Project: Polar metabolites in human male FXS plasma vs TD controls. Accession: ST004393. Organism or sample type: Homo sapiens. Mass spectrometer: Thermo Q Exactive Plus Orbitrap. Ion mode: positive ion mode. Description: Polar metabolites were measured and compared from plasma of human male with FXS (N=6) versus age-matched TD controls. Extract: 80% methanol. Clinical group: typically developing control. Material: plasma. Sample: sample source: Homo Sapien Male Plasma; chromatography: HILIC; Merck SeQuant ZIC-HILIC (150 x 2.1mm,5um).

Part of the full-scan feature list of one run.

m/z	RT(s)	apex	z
154.050	196	1.0e6	1
136.039	196	5.3e5	-
178.122	197	4.8e7	1
104.107	197	1.0e7	-
127.087	197	5.9e5	-
91.055	199	1.1e6	1
130.159	199	1.0e6	-
140.118	199	8.3e5	-
86.060	199	6.1e5	-
153.066	201	1.2e7	1
96.045	201	1.4e6	1
280.154	203	6.1e5	1
127.087	204	6.4e5	-
88.076	209	5.1e6	-
246.170	209	2.4e6	1
127.087	212	5.9e5	-
114.066	214	1.1e6	-
104.118	214	5.2e5	-
130.159	216	9.4e5	-
121.040	217	6.1e5	-
95.061	222	7.8e5	-
127.087	222	5.4e5	-
130.159	223	9.3e5	-
157.170	223	6.5e5	1
90.092	223	6.5e5	-
140.118	225	8.8e5	1
142.086	227	5.3e6	1
127.087	230	6.0e5	-
319.165	236	5.9e5	1
72.081	237	6.3e5	-
247.144	239	1.6e6	1
130.159	240	9.3e5	-
150.112	240	7.3e5	-
188.070	240	5.3e5	1
232.154	242	2.9e6	-
127.123	245	2.4e6	-
144.982	246	8.0e5	-
140.118	249	8.6e5	-
247.166	249	5.9e5	-
104.118	252	6.1e5	-
250.051	253	9.3e5	-
105.102	255	3.7e6	-
134.027	256	5.2e5	-
140.118	258	9.5e5	-
88.076	261	5.2e6	-
214.082	263	9.2e5	1
127.087	263	6.0e5	1
136.062	266	7.9e6	-
113.107	266	2.3e6	-
88.076	268	5.0e6	-
176.070	268	8.6e5	1
125.071	269	2.4e6	-
130.123	271	5.3e5	-
173.092	272	1.1e6	1
114.052	273	5.4e5	-
114.060	276	1.0e6	-
166.072	276	9.1e5	-
114.105	276	6.7e5	-
86.072	276	5.2e5	-
136.048	278	3.7e6	1
114.066	279	4.6e8	1
227.125	279	2.4e7	1
115.063	279	5.5e6	1
249.107	279	8.8e5	-
228.122	279	6.6e5	-
171.076	281	9.4e5	-
180.138	281	6.5e5	-
218.138	282	1.7e7	1
152.022	282	1.3e6	-
114.074	282	8.4e5	-
114.057	282	5.2e5	-
113.108	283	2.0e6	-
114.054	283	1.2e6	-
114.077	283	1.1e6	-
114.056	283	5.5e5	-
215.139	285	6.4e5	1
86.060	286	7.2e5	-
88.076	288	4.6e6	-
166.086	289	2.7e7	1
121.084	289	2.2e6	1
172.106	289	1.5e6	-
126.101	289	1.3e6	-
120.081	291	2.7e7	1
104.107	291	8.8e6	-
74.097	291	4.3e6	-
103.054	291	2.0e6	1
73.077	291	7.4e5	-
345.086	291	5.3e5	-
158.117	292	1.5e6	-
175.108	292	1.2e6	1
90.092	292	1.1e6	-
127.087	292	6.1e5	-
146.081	292	5.7e5	-
115.063	293	1.6e6	-
95.061	293	1.2e6	-
115.087	293	1.1e6	-
118.065	293	8.6e5	1
200.128	293	5.2e5	-
229.154	295	6.6e6	1
123.055	295	3.1e6	-
140.118	295	1.1e6	-
112.087	295	6.8e5	-
241.154	295	5.6e5	-
137.046	296	1.1e6	-
141.066	298	1.9e6	1
141.102	298	8.4e5	-
136.062	299	7.7e6	-
88.076	299	6.7e6	-
194.102	299	1.9e6	1
145.133	299	9.3e5	-
127.087	301	7.1e5	-
122.081	304	9.1e6	-
276.136	304	6.5e6	1
131.118	304	1.7e6	-
140.118	304	1.2e6	-
129.102	304	8.5e5	-
137.046	305	5.2e6	1
142.086	305	1.8e6	1
159.028	306	8.3e5	-
115.087	311	1.3e6	-
126.055	311	9.3e5	-
111.092	311	8.3e5	-
178.086	311	5.3e5	1
126.103	312	6.0e5	-
86.097	314	8.6e6	-
127.123	314	1.3e6	-
90.092	314	8.5e5	-
156.042	314	7.8e5	1
146.060	315	6.9e5	-
182.058	316	5.5e5	-
209.092	318	6.2e5	1
132.102	319	2.9e7	1
88.076	319	5.7e6	-
133.105	319	1.8e6	1
127.087	319	7.4e5	-
262.164	319	6.4e5	1
144.102	321	5.8e7	1
86.097	321	1.2e7	-
145.105	321	4.4e6	1
114.066	321	1.9e6	-
87.092	321	7.9e5	-
269.124	321	7.7e5	1
98.097	321	7.6e5	1
113.108	324	3.2e6	-
123.055	324	2.0e6	-
127.123	324	1.2e6	-
124.087	325	5.8e6	-
74.097	325	5.6e6	-
168.077	325	1.5e6	1
95.061	325	1.4e6	-
104.118	325	1.3e6	-
72.081	325	1.1e6	1
130.086	325	9.7e5	-
87.092	326	9.0e5	-
219.170	326	8.9e5	1
202.118	326	5.7e5	-
76.076	328	2.1e7	-
126.103	328	7.0e5	-
123.055	329	2.8e6	-
84.081	329	1.8e6	-
88.076	331	7.4e6	-
106.086	331	9.1e5	-
76.076	332	2.6e7	1
105.102	332	6.1e6	-
151.144	332	4.9e6	-
186.112	332	4.2e6	1
113.107	332	2.6e6	-
204.123	334	2.3e8	1
85.029	334	2.4e6	1
72.081	334	1.2e6	-
130.086	335	1.1e7	1
84.081	335	2.9e6	1
239.106	335	2.0e6	1
106.086	335	1.7e6	-
145.049	335	7.2e5	-
205.120	335	6.4e5	-
261.087	335	5.6e5	-
204.115	336	1.0e6	-
86.097	338	1.5e7	1
122.081	338	8.5e6	-
92.111	338	6.6e5	-
193.154	339	4.0e6	1
150.058	339	2.8e6	-
139.119	339	1.0e6	-
141.102	339	9.6e5	-
118.079	339	8.8e5	-
118.127	339	6.4e5	-
118.090	341	3.4e6	-
118.082	341	2.8e6	1
118.074	341	1.2e6	-
118.045	341	7.7e5	-
118.101	341	6.4e5	-
118.095	341	5.8e5	-
118.080	342	1.6e6	-
118.086	345	5.2e8	1
119.090	345	2.9e7	1
156.042	345	4.8e6	1
257.147	345	2.7e6	1
113.107	345	2.2e6	-
273.121	345	1.9e6	1
